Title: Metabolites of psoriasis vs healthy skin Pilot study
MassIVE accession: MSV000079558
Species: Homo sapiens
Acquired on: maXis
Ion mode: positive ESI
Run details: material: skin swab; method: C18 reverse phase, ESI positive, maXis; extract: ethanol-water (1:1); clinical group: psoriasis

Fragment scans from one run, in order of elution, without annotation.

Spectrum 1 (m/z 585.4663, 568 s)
{"msms": [[80.9473, 8797], [97.0707, 6398], [99.0451, 6200], [118.0941, 6097], [152.0769, 6200], [155.1098, 6497], [194.1218, 7099], [221.1372, 6696], [243.1760, 6696], [272.1981, 6596], [353.2789, 6097], [550.4354, 6801], [582.4654, 10000], [583.9519, 6596]]}

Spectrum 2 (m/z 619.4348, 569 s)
{"msms": [[117.0895, 1704], [171.1445, 1980], [177.1145, 1504], [199.1692, 2856], [259.1953, 1754], [263.1546, 1478], [270.2860, 1578], [295.1865, 1704], [363.2135, 2256], [439.3677, 1504], [488.5683, 2156], [512.5531, 1604], [617.4293, 3108], [619.4340, 10000]]}

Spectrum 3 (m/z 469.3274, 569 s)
{"msms": [[133.0853, 2356], [147.0180, 2134], [181.9517, 2311], [193.1149, 1912], [268.8597, 2089], [288.8510, 1912], [299.9325, 2222], [399.7266, 2578], [426.7955, 3201], [466.5460, 3555], [467.2357, 1956], [467.3131, 2000], [467.5362, 2000], [469.3248, 10000]]}

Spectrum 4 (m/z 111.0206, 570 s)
{"msms": [[88.0030, 8652], [100.0124, 7529], [106.0170, 6406], [107.0142, 5732], [108.8523, 3259], [109.0162, 10000]]}

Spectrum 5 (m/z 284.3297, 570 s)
{"msms": [[158.9635, 1053], [192.8745, 3289], [212.8732, 1382], [216.9240, 1611], [233.8947, 888], [240.2398, 1283], [251.9051, 2467], [261.8969, 2236], [267.1412, 1875], [280.9122, 1875], [281.9026, 1743], [284.3316, 10000]]}

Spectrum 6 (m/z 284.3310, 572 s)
{"msms": [[105.0734, 2178], [139.0608, 2524], [163.1437, 2178], [183.0955, 2524], [216.9179, 3960], [223.8679, 2524], [233.9067, 2524], [234.9080, 1782], [244.1500, 2079], [256.8855, 1980], [261.8903, 1980], [262.8982, 3020], [279.9143, 3069], [284.3295, 10000]]}

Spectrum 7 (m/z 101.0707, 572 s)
{"msms": [[101.0713, 10000]]}

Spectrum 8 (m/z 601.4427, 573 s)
{"msms": [[133.0875, 3098], [222.2321, 2571], [226.9557, 2429], [317.1774, 9507], [318.1726, 3591], [319.1676, 2218], [397.3885, 2712], [411.3584, 4365], [581.4846, 2324], [581.5319, 4050], [598.4507, 3203], [599.4244, 2253], [599.4674, 3909], [601.4415, 10000]]}

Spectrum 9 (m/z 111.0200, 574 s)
{"msms": [[93.9371, 10000], [106.0172, 9423]]}

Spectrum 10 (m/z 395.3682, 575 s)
{"msms": [[139.1479, 3116], [143.0892, 2964], [158.1027, 3116], [158.9643, 2462], [159.1202, 5525], [168.0403, 2863], [195.1037, 2613], [226.9635, 2613], [227.1822, 2763], [235.2530, 3970], [323.2469, 2613], [346.8224, 2462], [348.8950, 2512], [395.3638, 10000]]}

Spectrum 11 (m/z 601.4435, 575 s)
{"msms": [[153.0888, 1976], [171.1339, 1888], [178.1692, 1829], [284.8680, 2242], [317.1705, 10000], [318.1820, 2035], [397.3457, 2035], [411.3610, 8496], [412.3698, 2566], [580.5273, 2478], [593.9000, 1976], [598.4584, 3953], [599.4308, 2979], [601.4389, 8999]]}

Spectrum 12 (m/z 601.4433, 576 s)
{"msms": [[263.2339, 782], [275.2700, 710], [291.1564, 700], [295.2309, 649], [299.2787, 700], [317.1720, 3440], [318.1778, 1030], [411.3642, 10000], [412.3664, 2101], [413.3764, 865], [565.4755, 659], [566.3929, 742], [599.3087, 638], [601.4461, 2944]]}

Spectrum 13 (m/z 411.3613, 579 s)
{"msms": [[107.9641, 2410], [159.1136, 2048], [162.0965, 2129], [168.0396, 2129], [173.1337, 2089], [175.9545, 2089], [261.1055, 2169], [293.2182, 1847], [297.2043, 2208], [315.2256, 2971], [373.8008, 1807], [409.2127, 2008], [409.2529, 1727], [411.3594, 10000]]}

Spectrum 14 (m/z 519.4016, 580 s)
{"msms": [[83.0868, 876], [135.0787, 1229], [146.0961, 753], [190.9051, 876], [206.9200, 1428], [226.9516, 753], [244.8495, 860], [263.1635, 3440], [498.3315, 922], [516.3601, 937], [517.2936, 1121], [517.4836, 784], [517.8454, 937], [519.4009, 10000]]}

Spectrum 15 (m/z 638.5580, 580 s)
{"msms": [[90.9761, 6488], [101.0693, 6275], [114.0929, 6597], [151.1124, 8512], [175.1251, 6171], [199.1692, 6701], [255.2669, 9043], [256.2344, 6062], [293.1813, 10000], [306.8844, 6275], [331.3273, 6275], [385.2375, 7659], [621.5258, 6488], [635.4951, 6488]]}

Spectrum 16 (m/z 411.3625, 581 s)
{"msms": [[107.9643, 6869], [158.9609, 5970], [189.1625, 8211], [216.9268, 5823], [217.1875, 5224], [226.9511, 7017], [228.8960, 8506], [243.1416, 7464], [273.0249, 7316], [363.1436, 10000], [366.4431, 8211], [379.3566, 6422], [409.3944, 7017], [411.3652, 8211]]}

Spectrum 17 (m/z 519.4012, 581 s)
{"msms": [[188.9057, 575], [201.8670, 458], [216.9194, 525], [223.0034, 691], [226.9553, 583], [263.0597, 541], [263.1628, 5571], [264.1656, 708], [352.8902, 483], [381.3291, 450], [385.2728, 541], [517.2939, 475], [517.5653, 491], [519.4028, 10000]]}

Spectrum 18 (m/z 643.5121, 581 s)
{"msms": [[95.0870, 1140], [111.0787, 981], [113.0675, 949], [165.1151, 1171], [214.0234, 1092], [268.8661, 1313], [307.9032, 1140], [341.0448, 934], [372.2620, 965], [419.3494, 997], [484.3720, 1266], [575.5130, 1044], [641.5040, 1250], [643.5098, 10000]]}

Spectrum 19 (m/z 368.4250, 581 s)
{"msms": [[97.0980, 1025], [132.9821, 1109], [158.9786, 1527], [169.0285, 879], [185.8877, 1401], [201.1643, 963], [222.9530, 1151], [252.8747, 816], [260.2459, 1025], [323.7184, 1025], [325.1543, 1298], [366.0058, 837], [366.1522, 858], [368.4276, 10000]]}

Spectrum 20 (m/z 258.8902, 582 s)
{"msms": [[90.9767, 5542], [91.0103, 2297], [91.0331, 3647], [91.9801, 10000], [95.0482, 5674], [155.0899, 5269], [190.9056, 6758], [232.8925, 8110], [257.1285, 7837]]}

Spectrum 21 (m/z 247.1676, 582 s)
{"msms": [[124.0866, 10000], [165.1202, 3596], [189.1134, 3167], [203.2108, 432], [205.9719, 2158], [206.1431, 4460], [230.1520, 4460]]}

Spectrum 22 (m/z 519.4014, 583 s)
{"msms": [[80.9462, 1580], [95.0869, 1058], [158.9609, 1058], [181.9488, 932], [190.9012, 1438], [216.9174, 1486], [220.1093, 916], [250.2521, 2053], [261.2023, 1058], [263.1602, 10000], [268.9832, 932], [355.2953, 1011], [516.3491, 1058], [519.4034, 8340]]}

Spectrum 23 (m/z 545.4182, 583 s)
{"msms": [[208.9094, 2350], [231.1028, 2435], [233.1118, 6240], [234.1379, 2264], [242.0888, 3589], [263.1590, 2307], [275.2829, 2264], [284.8138, 2563], [291.2002, 2563], [342.7686, 2222], [444.1933, 2264], [525.5280, 2478], [543.3878, 3035], [545.4219, 10000]]}

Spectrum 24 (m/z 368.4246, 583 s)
{"msms": [[99.0411, 797], [118.8838, 697], [132.9958, 868], [133.1723, 782], [146.9118, 598], [185.8903, 782], [254.8732, 811], [276.1577, 583], [276.2271, 569], [284.9145, 569], [325.2581, 654], [366.2490, 683], [366.3746, 1479], [368.4236, 10000]]}

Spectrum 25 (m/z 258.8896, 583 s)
{"msms": [[90.9776, 10000], [91.0520, 4192], [104.0773, 1257], [164.1151, 2395], [208.9151, 3174], [209.8961, 2993], [218.1377, 1976], [253.9093, 2096], [257.1347, 2455]]}

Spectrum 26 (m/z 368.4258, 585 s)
{"msms": [[82.9454, 1461], [125.0326, 1384], [184.8860, 712], [200.8850, 846], [204.1781, 769], [232.8983, 807], [252.9028, 904], [306.0116, 884], [326.8697, 884], [333.9739, 923], [366.1309, 942], [366.1841, 769], [366.2374, 1500], [368.4260, 10000]]}

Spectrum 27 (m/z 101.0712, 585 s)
{"msms": [[98.0051, 3174], [101.0704, 10000]]}

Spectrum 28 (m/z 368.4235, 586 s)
{"msms": [[82.9472, 1351], [88.9884, 527], [140.0682, 643], [184.8846, 791], [198.8586, 890], [199.0212, 560], [204.1212, 643], [252.8542, 989], [324.8062, 626], [329.1774, 659], [335.2210, 1005], [346.0739, 840], [366.4047, 626], [368.4242, 10000]]}

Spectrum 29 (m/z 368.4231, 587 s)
{"msms": [[124.9326, 961], [158.9709, 995], [184.8852, 1423], [196.9375, 755], [218.9106, 789], [223.8680, 978], [225.2025, 772], [225.8952, 720], [253.2034, 532], [253.2951, 669], [258.9837, 1201], [322.7889, 909], [366.4012, 875], [368.4256, 10000]]}

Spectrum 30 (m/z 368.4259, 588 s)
{"msms": [[90.9762, 1346], [116.9949, 1147], [132.9868, 1047], [158.9637, 1796], [185.8879, 1272], [217.1966, 1222], [250.1069, 1122], [252.8671, 1022], [298.8629, 1322], [302.0227, 1547], [321.8722, 1396], [342.8059, 1022], [366.1317, 1097], [368.4229, 10000]]}

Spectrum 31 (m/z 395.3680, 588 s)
{"msms": [[90.9762, 4563], [105.0724, 2015], [119.0851, 2053], [133.0992, 3650], [135.1159, 2015], [145.1033, 2167], [147.1097, 2053], [189.1573, 3308], [193.2034, 2206], [199.1479, 2433], [226.9525, 2891], [236.1624, 2625], [278.8073, 2053], [395.3678, 10000]]}

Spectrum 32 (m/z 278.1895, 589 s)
{"msms": [[80.9481, 4226], [178.0790, 2888], [179.0752, 2465], [181.0974, 4648], [193.0929, 3381], [204.0763, 2888], [208.8860, 3591], [217.1058, 3804], [218.1116, 3240], [219.1581, 2465], [223.1076, 2817], [261.8972, 2534], [271.8834, 2957], [278.1879, 10000]]}

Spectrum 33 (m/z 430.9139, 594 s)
{"msms": [[90.9758, 3230], [126.1087, 2490], [158.9660, 5488], [159.1164, 2335], [182.8940, 2646], [184.8915, 2529], [226.9512, 10000], [226.9901, 1985], [276.1644, 2490], [279.9068, 1985], [306.2275, 2257], [315.9749, 2917], [348.7830, 2024], [371.2346, 1946]]}

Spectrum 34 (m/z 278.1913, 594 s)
{"msms": [[90.9780, 5127], [106.0743, 6304], [117.0691, 5044], [179.0829, 4453], [191.0887, 5547], [193.1009, 4790], [194.1078, 5547], [194.9423, 5464], [206.1230, 4873], [216.9268, 4873], [233.1310, 5044], [234.1374, 10000], [261.8969, 5884], [278.1904, 8066]]}

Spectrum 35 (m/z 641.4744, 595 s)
{"msms": [[144.0847, 2065], [200.9472, 2725], [226.9452, 4971], [242.9242, 2185], [306.8889, 1826], [308.9016, 1766], [345.9819, 1556], [351.3010, 1766], [385.2649, 1527], [439.8092, 1587], [575.4460, 1587], [610.3034, 1647], [639.5256, 1677], [641.4733, 10000]]}

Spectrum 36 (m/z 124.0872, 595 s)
{"msms": [[90.9401, 587], [124.0875, 10000]]}

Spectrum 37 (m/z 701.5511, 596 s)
{"msms": [[173.1551, 1434], [200.9529, 1202], [226.9506, 4631], [228.1718, 1240], [362.9240, 1202], [408.7191, 1163], [430.9131, 2267], [607.1302, 1163], [698.4851, 8838], [698.9882, 10000], [699.0551, 1202], [699.4930, 6567], [699.9959, 1492], [701.5574, 2869]]}

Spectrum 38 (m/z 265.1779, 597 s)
{"msms": [[140.9923, 3884], [159.9979, 3567], [166.0987, 4204], [174.9017, 3884], [181.8900, 3694], [200.9051, 4585], [206.1382, 6436], [207.1258, 10000], [220.9184, 3503], [222.9085, 3950], [230.8734, 4014], [243.9175, 3694], [261.9292, 3884], [265.1740, 6689]]}

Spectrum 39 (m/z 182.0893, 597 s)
{"msms": [[113.9630, 6099], [116.9537, 6729], [119.9723, 5283], [131.9731, 9370], [131.9936, 5850], [140.9533, 5410], [141.9310, 4529], [145.9533, 5029], [157.9951, 4653], [158.9707, 8682], [159.9693, 10000], [163.9660, 6602], [172.9747, 4592], [177.9926, 5283]]}

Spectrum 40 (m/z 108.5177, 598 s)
{"msms": [[80.0170, 1941], [86.0059, 1617], [87.0046, 3940], [88.0044, 1118], [88.0235, 1853], [89.9587, 1059], [90.9488, 1853], [92.9473, 1794], [95.0327, 2323], [96.0119, 2235], [97.0256, 2118], [98.0131, 10000], [98.9580, 1853], [105.0164, 2118]]}

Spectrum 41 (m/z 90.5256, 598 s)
{"msms": [[79.0172, 1898], [80.9963, 294], [84.0427, 448], [87.0022, 406], [87.9042, 399], [88.0030, 308], [88.0231, 10000], [88.1149, 224], [89.0012, 539], [89.0223, 539]]}

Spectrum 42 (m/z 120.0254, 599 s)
{"msms": [[84.9591, 10000], [86.9413, 1863], [91.0254, 2206], [100.0195, 2015], [101.0094, 2585], [102.0109, 2319], [102.9467, 2395], [102.9712, 6577], [109.0181, 2244], [111.0200, 2966], [114.9801, 2015], [116.9711, 2472], [117.9622, 2206], [120.0233, 1863]]}

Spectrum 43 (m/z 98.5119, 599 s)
{"msms": [[79.0180, 4565], [82.9944, 1570], [87.0042, 10000], [88.0024, 1942], [88.0239, 8120], [89.9984, 1488], [90.9476, 1343], [92.9492, 1240], [95.0110, 1549], [96.0089, 10000], [97.0100, 5786]]}

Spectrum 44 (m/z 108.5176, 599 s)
{"msms": [[86.0052, 2166], [87.0033, 5127], [88.0216, 1815], [89.9399, 1560], [90.9489, 1688], [93.9581, 1910], [94.0661, 1306], [95.0117, 2039], [96.0081, 3950], [98.0129, 10000], [99.8996, 1179], [100.0089, 1560], [106.0129, 2325], [107.0172, 4077]]}

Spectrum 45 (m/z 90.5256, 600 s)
{"msms": [[79.0161, 5127], [87.0038, 1805], [87.0173, 751], [88.0224, 10000], [88.0514, 738], [88.0932, 474]]}

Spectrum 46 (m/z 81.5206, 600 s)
{"msms": [[79.0154, 10000], [79.1126, 4067]]}
